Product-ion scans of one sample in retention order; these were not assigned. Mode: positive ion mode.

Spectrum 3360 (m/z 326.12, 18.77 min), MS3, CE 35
[147.9995 5 | 165.0140 7 | 182.0878 29 | 194.1360 10 | 280.1532 39 | 298.2157 30 | 308.2452 100]

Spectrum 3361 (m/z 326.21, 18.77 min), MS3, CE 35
[148.0233 4 | 165.0422 7 | 182.0207 20 | 194.1242 9 | 280.1800 26 | 298.1418 17 | 308.1323 100]

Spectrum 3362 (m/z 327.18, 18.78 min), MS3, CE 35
[181.9680 8 | 183.0869 12 | 195.0891 4 | 281.1459 22 | 299.1636 19 | 309.1382 100]

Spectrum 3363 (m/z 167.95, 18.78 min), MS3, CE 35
[95.9845 4 | 109.9422 100 | 121.9669 8 | 125.9575 75 | 127.0533 9 | 137.9348 18 | 149.9974 58]

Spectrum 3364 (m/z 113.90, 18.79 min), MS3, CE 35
[95.9412 100]

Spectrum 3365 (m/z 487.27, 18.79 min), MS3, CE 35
[174.9843 5 | 232.0501 13 | 255.3121 17 | 306.1726 6 | 325.3539 21 | 361.2626 11 | 399.9718 14 | 427.4422 28 | 443.4957 7 | 469.2599 100]

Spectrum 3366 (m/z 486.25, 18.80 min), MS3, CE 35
[254.2419 73 | 276.2577 100 | 306.3470 82 | 342.5071 47 | 371.0428 48 | 394.1983 56 | 408.5808 71 | 415.1280 29 | 450.2397 80 | 456.0675 66]

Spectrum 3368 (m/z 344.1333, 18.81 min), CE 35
[326.1469 100]

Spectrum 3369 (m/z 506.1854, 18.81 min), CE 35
[165.0097 5 | 182.0239 38 | 326.2366 10 | 470.2078 5 | 488.1842 100]

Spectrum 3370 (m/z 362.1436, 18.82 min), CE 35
[136.0816 6 | 165.0534 10 | 181.9713 100 | 272.1257 7 | 278.2167 7 | 315.2196 39 | 316.2390 14 | 326.2048 5 | 343.3073 14 | 344.2842 25]

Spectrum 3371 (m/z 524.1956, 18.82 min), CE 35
[165.0750 11 | 182.0140 100 | 362.0109 5 | 506.2056 27]

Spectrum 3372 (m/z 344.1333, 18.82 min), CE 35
[326.1432 100 | 327.1426 90]

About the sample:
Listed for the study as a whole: food metagenome, blank sample
MS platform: LTQ-FT (Thermo Fisher Scientific)
Sample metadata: food: Honey; organism: food metagenome
Project: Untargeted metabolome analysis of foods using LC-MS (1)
